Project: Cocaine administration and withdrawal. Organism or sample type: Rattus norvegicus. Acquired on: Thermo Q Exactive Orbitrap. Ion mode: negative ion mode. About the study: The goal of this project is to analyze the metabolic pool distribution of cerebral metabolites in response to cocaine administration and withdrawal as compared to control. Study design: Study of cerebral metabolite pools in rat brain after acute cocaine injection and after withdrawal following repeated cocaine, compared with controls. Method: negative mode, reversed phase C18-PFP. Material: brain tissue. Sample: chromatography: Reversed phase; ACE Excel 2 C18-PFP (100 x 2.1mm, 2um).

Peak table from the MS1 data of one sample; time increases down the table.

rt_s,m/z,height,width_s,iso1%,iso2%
44,183.0,6.2e4,2,-,-
44,438.2,4.3e4,2,30,-
45,161.1,2.0e5,2,7,-
45,612.0,1.2e5,2,25,7
45,954.0,9.8e4,2,27,16
45,221.1,6.4e4,3,-,-
45,323.1,5.2e4,2,21,-
45,280.9,3.9e4,3,18,-
45,341.0,6.8e5,3,15,4
45,682.9,4.1e5,2,28,7
45,496.0,2.3e5,3,22,5
45,786.0,7.7e4,2,27,12
45,387.0,7.0e4,3,-,-
45,114.0,4.6e5,2,9,1
46,375.1,6.7e4,2,-,-
46,166.1,5.0e4,2,-,-
47,225.1,5.3e4,3,14,10
48,408.0,6.9e4,2,15,-
48,316.1,4.7e4,3,16,12
48,253.1,1.6e6,2,11,2
48,507.0,2.3e5,2,18,5
48,299.1,5.4e4,2,16,7
49,427.1,1.4e5,2,15,5
49,173.1,1.5e5,3,-,-
50,677.1,1.2e5,3,31,14
51,503.1,1.2e6,4,19,5
51,549.0,5.5e4,4,30,-
52,389.2,1.6e5,2,18,3
52,116.0,4.9e5,2,6,1
53,179.0,1.7e5,2,8,-
53,222.0,5.2e4,2,13,6
55,304.0,1.0e5,3,13,7
55,151.0,3.1e5,2,8,1
56,817.0,4.7e4,2,41,9
57,665.0,6.6e5,3,27,8
57,382.2,2.5e5,2,18,3
58,415.2,1.7e5,4,16,4
59,196.1,1.1e5,2,11,-
61,665.1,6.0e5,3,23,8
61,283.1,7.7e4,2,13,2
62,305.0,7.2e4,2,11,2
63,181.0,1.4e5,2,8,-
63,363.0,5.8e4,2,16,-
63,111.1,4.8e4,2,-,-
64,192.0,1.4e5,2,12,4
65,151.0,5.9e5,2,11,6
66,148.1,1.4e5,3,11,11
66,979.1,1.3e5,2,53,21
66,349.2,8.2e4,2,26,5
66,976.0,6.9e4,3,41,-
66,357.1,5.8e4,4,14,9
68,253.0,4.0e4,3,-,-
68,755.1,1.3e5,2,23,7
68,122.0,5.0e4,2,11,-
68,377.2,4.0e4,2,5,-
69,827.1,1.2e6,3,30,10
69,183.0,6.7e4,4,-,-
71,299.1,4.2e4,2,19,3
72,346.1,6.1e4,2,12,4
75,168.0,9.3e4,2,12,-
75,135.0,5.4e4,3,7,-
75,963.0,4.7e4,2,38,16
78,989.2,1.6e6,4,35,14
79,223.0,1.5e5,2,11,2
79,242.1,1.4e5,2,-,-
79,494.3,4.0e4,4,22,8
81,575.3,4.8e4,2,19,-
82,656.3,4.2e4,2,11,-
83,737.2,1.4e5,2,-,-
83,236.1,1.0e5,2,11,-
83,130.0,5.7e5,2,7,1
83,818.4,4.5e5,2,24,6
84,899.3,4.5e5,2,22,2
84,901.0,4.2e4,3,9,-
84,278.1,3.7e5,2,11,3
84,980.5,3.1e5,2,30,6
84,557.0,2.4e5,3,18,4
85,318.1,1.3e5,2,14,7
86,522.0,1.6e5,2,28,8
86,438.0,7.5e4,1,21,15
86,243.0,1.5e6,2,11,2
86,487.0,6.7e5,2,18,5
86,111.0,4.9e5,2,-,-
86,393.1,1.2e5,2,13,12
86,288.9,5.3e4,2,18,8
86,344.1,4.1e4,2,23,-
86,386.2,4.0e4,2,-,-
86,587.9,4.0e4,1,30,-
86,133.1,8.8e5,2,8,-
86,377.1,7.4e4,2,17,4
87,130.0,8.6e5,2,7,-
87,179.0,7.8e4,2,11,4
87,423.0,6.8e4,2,27,8
87,374.1,6.4e4,3,23,-
87,462.0,1.3e5,2,4,6
87,310.0,6.7e4,2,14,8
87,553.9,5.4e4,2,26,-
87,310.1,5.4e4,3,18,10
88,218.1,1.8e6,2,10,2
88,437.0,4.8e5,2,19,5
88,232.0,4.9e4,2,12,8
89,501.2,4.3e4,2,16,-
89,384.1,8.5e4,2,21,-
89,204.1,4.3e4,2,13,-
90,247.1,9.4e4,2,13,7
91,443.2,2.6e5,2,26,6
92,314.1,6.3e4,2,22,-
93,811.1,5.7e4,1,29,8
93,405.1,3.2e5,2,17,3
94,673.1,1.5e5,2,36,8
94,267.1,2.9e6,2,12,2
94,535.0,5.2e5,2,24,4
94,802.9,2.8e5,2,37,11
94,275.2,1.4e5,2,17,-
94,802.2,5.8e4,3,-,-
94,135.0,4.2e4,2,11,-
95,429.1,1.3e5,3,19,4
95,697.1,8.7e4,1,29,10
96,283.1,1.3e5,3,17,3
96,380.2,1.8e5,2,18,4
97,282.1,8.1e5,2,-,-
97,412.1,8.8e4,2,18,8
97,565.0,8.1e4,2,26,-
97,848.0,7.7e4,2,27,12
97,170.0,1.2e5,2,10,2
97,203.0,9.8e4,2,9,-
100,344.1,6.0e4,2,22,-
101,210.0,1.3e5,2,11,2
101,274.2,1.0e5,2,13,-
101,933.4,7.8e4,1,44,10
102,176.0,6.2e4,3,12,3
103,369.2,1.7e5,2,18,4
104,238.1,4.6e4,2,24,-
105,410.1,4.7e4,2,-,-
106,416.2,1.3e5,2,21,11
106,279.1,4.9e4,2,24,-
107,267.1,8.3e4,2,14,6
107,426.1,6.4e4,2,26,7
107,208.1,5.5e4,2,9,-
109,369.2,2.0e5,2,19,4
109,585.0,6.9e5,2,26,6
109,292.1,6.4e5,2,14,3
109,207.1,1.4e5,2,-,-
109,584.4,9.3e4,2,-,-
110,281.2,4.9e4,2,14,-
110,233.0,3.9e5,2,8,6
111,243.1,5.0e4,2,12,-
111,296.1,1.1e5,2,15,-
111,759.1,5.1e4,2,15,-
112,364.2,6.9e4,2,19,8
112,436.2,3.9e4,2,24,-
113,411.1,1.0e5,2,18,-
114,499.2,5.7e4,2,22,10
114,453.2,7.4e4,2,-,-
116,172.1,1.2e6,2,9,1
116,345.0,6.8e4,1,27,6
116,218.1,4.8e4,2,18,-
116,171.2,8.7e4,2,-,-
116,188.1,6.0e4,2,12,-
117,549.2,5.5e4,2,33,-
117,368.2,6.2e4,2,-,-
117,369.2,4.9e4,3,28,12
117,164.0,1.0e6,2,10,1
118,274.1,4.5e5,2,13,5
118,434.1,7.4e4,2,24,12
118,217.0,1.3e5,2,-,-
119,222.0,5.3e4,2,17,-
120,266.0,6.0e4,2,19,9
121,694.6,1.0e5,2,19,-
122,345.1,8.6e4,2,17,-
123,313.1,4.1e4,2,22,-
124,173.0,1.2e5,2,16,15
124,518.3,3.5e5,2,20,6
124,258.1,1.3e5,2,14,-
124,235.1,8.2e4,2,16,-
124,754.1,4.4e4,2,38,11
125,777.0,4.5e4,3,40,19
127,188.0,5.3e5,2,12,1
127,515.0,1.3e5,2,29,6
127,144.0,6.0e4,2,18,-
128,326.1,2.6e5,2,17,3
128,652.9,5.5e4,2,29,10
129,518.2,8.4e4,2,25,-
129,683.0,8.5e4,2,45,11
129,875.0,7.1e4,1,40,-
129,645.0,4.4e4,2,42,-
130,356.2,1.9e6,2,21,3
130,712.9,1.2e6,2,33,11
130,712.3,1.2e5,2,-,-
130,751.9,6.1e4,2,46,-
130,796.0,4.3e4,2,43,-
130,564.9,6.4e5,2,30,7
130,722.0,1.8e5,2,36,-
130,395.3,6.9e4,2,26,-
131,208.1,2.9e6,2,15,2
131,417.1,9.7e5,2,23,6
131,365.1,5.0e5,2,22,4
131,207.2,3.4e5,2,-,-
131,573.9,2.9e5,2,25,8
131,416.2,2.5e5,2,-,-
131,564.1,8.4e4,2,-,-
131,648.4,6.1e4,2,-,-
131,439.3,5.8e4,2,24,8
131,649.4,4.3e4,2,-,-
131,549.1,1.2e5,2,32,25
131,411.4,1.0e5,2,-,-
131,412.1,3.7e5,2,25,6
131,272.1,1.4e5,2,12,5
131,568.9,9.5e4,2,50,10
131,500.4,6.6e4,2,30,12
132,203.1,2.7e6,2,12,1
132,407.0,8.9e5,2,26,4
132,544.1,3.3e5,2,27,7
132,427.2,1.1e5,2,19,-
132,633.3,9.8e4,2,46,-
132,429.2,7.8e4,3,34,10
132,839.2,5.9e4,2,60,-
133,222.1,9.7e4,2,13,-
133,241.2,5.5e4,2,15,6
134,830.2,6.1e4,2,35,6
135,356.1,2.8e5,2,19,7
137,249.1,2.1e5,2,15,2
137,701.6,1.7e5,2,15,-
137,499.0,6.0e4,1,29,-
138,176.0,1.1e5,2,13,-
139,815.7,1.3e5,4,-,-
139,194.1,4.5e5,2,11,1
139,816.2,7.3e4,3,13,-
139,815.4,6.4e4,4,-,-
143,121.9,4.1e4,2,10,-
143,389.2,4.7e4,2,27,10
143,765.6,4.4e4,2,23,7
144,444.1,4.6e4,2,31,-
145,851.2,8.7e4,3,34,10
146,322.1,4.5e4,2,21,6
147,224.0,1.0e5,2,-,-
147,231.1,6.2e4,2,-,-
148,879.7,6.7e4,2,35,4
151,884.6,4.6e4,2,22,9
152,822.7,2.0e5,2,34,2
155,309.1,5.4e4,2,18,10
157,414.1,2.6e5,3,23,4
158,858.2,1.1e5,2,30,8
158,751.1,6.8e4,2,25,7
158,389.1,2.9e5,2,21,9
160,886.6,1.2e5,2,-,-
161,225.2,5.8e4,21,-,-
162,422.1,4.7e4,9,29,-
162,424.1,4.5e4,5,23,8
164,446.2,6.5e4,2,23,10
164,414.1,3.1e5,2,21,5
164,814.9,9.6e4,2,37,11
165,187.0,1.3e5,2,8,6
166,922.2,6.8e4,2,25,5
166,400.2,5.2e5,4,22,-
166,801.0,1.1e5,2,51,19
170,996.8,4.1e4,3,36,9
170,739.2,1.1e5,2,28,-
174,396.9,9.3e5,2,28,-
174,398.9,5.7e5,2,23,21
174,471.2,1.7e5,2,28,13
174,419.1,1.2e5,2,20,-
174,821.0,9.1e4,2,47,-
174,620.2,6.8e4,2,39,-
174,421.1,6.2e4,2,41,28
174,618.2,5.0e4,2,64,-
174,823.0,4.5e4,2,36,-
175,198.0,4.7e6,2,9,-
175,200.0,1.5e6,2,11,1
175,396.2,9.0e4,2,-,-
175,819.0,7.1e4,2,54,-
175,181.0,3.9e4,2,-,-
176,736.0,1.8e5,2,36,-
176,738.1,8.2e4,2,40,9
176,371.1,6.5e4,2,27,9
176,360.1,7.3e5,4,15,-
176,898.0,8.5e4,2,45,-
176,537.1,7.8e4,2,43,18
176,362.1,2.2e5,4,15,4
176,245.1,1.3e5,2,15,4
177,721.0,3.6e5,3,47,-
177,723.0,2.3e5,3,37,22
177,743.1,5.1e4,3,33,-
177,605.9,4.5e4,3,-,-
177,745.2,4.4e4,3,33,-
180,705.0,7.1e4,2,19,-
180,736.0,5.9e4,2,41,28
181,255.1,7.1e5,2,17,2
181,751.0,2.9e5,3,43,16
181,375.2,6.0e4,2,28,-
185,970.3,1.5e5,2,46,-
185,265.1,3.7e5,2,14,6
185,531.0,7.2e4,2,31,11
186,293.1,1.1e5,2,18,7
188,226.0,9.9e4,2,23,-
188,509.0,7.0e4,3,27,-
189,242.0,9.2e5,2,13,-
189,244.0,8.6e5,2,11,1
189,486.8,3.5e5,2,29,-
189,484.8,2.1e5,2,38,-
189,488.8,1.9e5,2,18,4
189,528.3,1.0e5,2,32,7
197,337.1,9.7e4,2,26,-
197,931.8,4.7e4,3,-,-
197,801.2,4.3e4,3,-,-
204,190.0,4.2e4,2,8,-
205,935.2,1.0e5,3,43,-
207,995.9,6.6e4,2,65,8
208,850.5,2.8e5,2,37,4
208,895.1,1.3e5,2,28,5
208,952.2,1.2e5,3,30,5
208,895.9,4.8e4,3,14,8
208,851.2,2.5e5,2,16,4
208,861.6,7.2e4,2,34,-
209,894.1,5.1e4,2,-,-
210,329.3,5.5e4,2,22,7
212,849.6,9.1e4,2,-,-
213,774.1,4.0e4,2,-,-
215,748.2,4.7e4,3,-,-
216,639.0,5.9e4,2,13,-
217,451.4,1.1e5,2,29,6
217,513.1,7.4e4,2,42,9
223,881.8,1.4e5,2,-,-
225,257.3,5.0e4,2,16,4
228,830.8,4.3e4,3,34,9
229,869.5,8.2e4,3,45,14
230,457.2,4.7e4,2,33,11
230,665.8,5.9e4,2,14,3
232,749.1,4.4e4,2,14,-
234,795.7,8.4e4,2,47,-
235,885.2,6.0e4,3,-,-
236,647.8,7.2e4,2,-,-
236,863.9,5.6e4,2,20,-
238,834.4,3.9e4,2,12,-
239,670.3,5.6e4,3,-,-
239,838.1,4.2e4,3,-,-
244,158.2,2.8e6,2,8,1
244,157.2,3.3e5,3,-,-
244,827.7,7.5e4,2,7,-
245,156.3,7.4e4,2,-,-
247,975.4,1.2e5,2,43,17
247,509.3,1.1e5,2,29,8
247,997.4,6.2e4,3,60,26
247,487.3,1.0e6,2,28,5
247,243.2,2.8e5,2,4,-
247,444.3,4.8e4,2,-,-
248,283.2,1.5e5,2,17,4
248,906.4,4.6e4,3,33,-
248,870.1,4.3e4,2,11,-
251,444.3,1.2e5,2,28,-
253,446.3,4.0e4,2,28,-
255,414.3,4.0e4,3,25,-
256,804.1,6.9e4,2,23,-
259,549.4,4.0e4,2,29,-
264,285.2,4.0e5,2,17,3
267,471.3,1.1e5,2,23,-
267,309.2,7.8e4,2,20,9
267,444.3,6.6e4,2,32,7
271,471.3,1.6e5,2,32,4
271,493.3,5.8e4,2,25,8
271,235.2,4.3e4,2,-,-
272,333.2,2.2e5,2,26,3
272,112.0,2.0e5,236,-,-
276,157.1,6.5e4,2,-,-
277,335.2,6.7e4,2,17,10
278,239.2,6.3e4,2,16,-
279,293.2,6.0e5,2,19,2
279,377.0,5.3e4,2,25,-
280,311.3,8.1e5,2,20,3
280,155.2,9.4e4,2,-,-
280,333.2,7.9e4,2,22,-
281,243.2,1.6e5,2,15,3
282,305.2,7.7e4,2,22,-
283,335.2,4.7e4,2,26,-
284,422.3,4.5e4,2,28,-
288,380.0,1.2e5,2,24,-
288,382.0,7.0e4,2,22,27
289,422.3,1.0e5,2,25,9
292,313.3,3.7e5,2,20,3
292,156.2,4.3e4,3,-,-
292,277.2,6.1e4,2,17,-
292,213.2,4.6e4,2,10,-
293,361.3,7.2e4,2,23,6
294,397.2,4.8e4,2,26,-
294,190.2,6.4e6,2,10,1
295,241.2,6.4e5,3,15,3
295,188.4,2.0e5,2,-,-
295,215.2,8.7e4,2,16,-
296,171.1,4.7e4,2,14,-
297,422.2,9.2e4,2,23,9
299,514.3,8.2e4,2,34,14
300,422.3,4.9e4,2,32,-
300,497.2,4.5e4,2,32,-
300,243.2,2.0e5,2,-,-
301,241.2,3.5e5,2,15,-
301,407.3,5.7e5,2,25,5
301,491.1,9.1e4,2,26,-
301,837.6,5.9e4,2,64,-
302,223.2,8.1e4,2,16,-
302,279.2,5.8e4,2,-,-
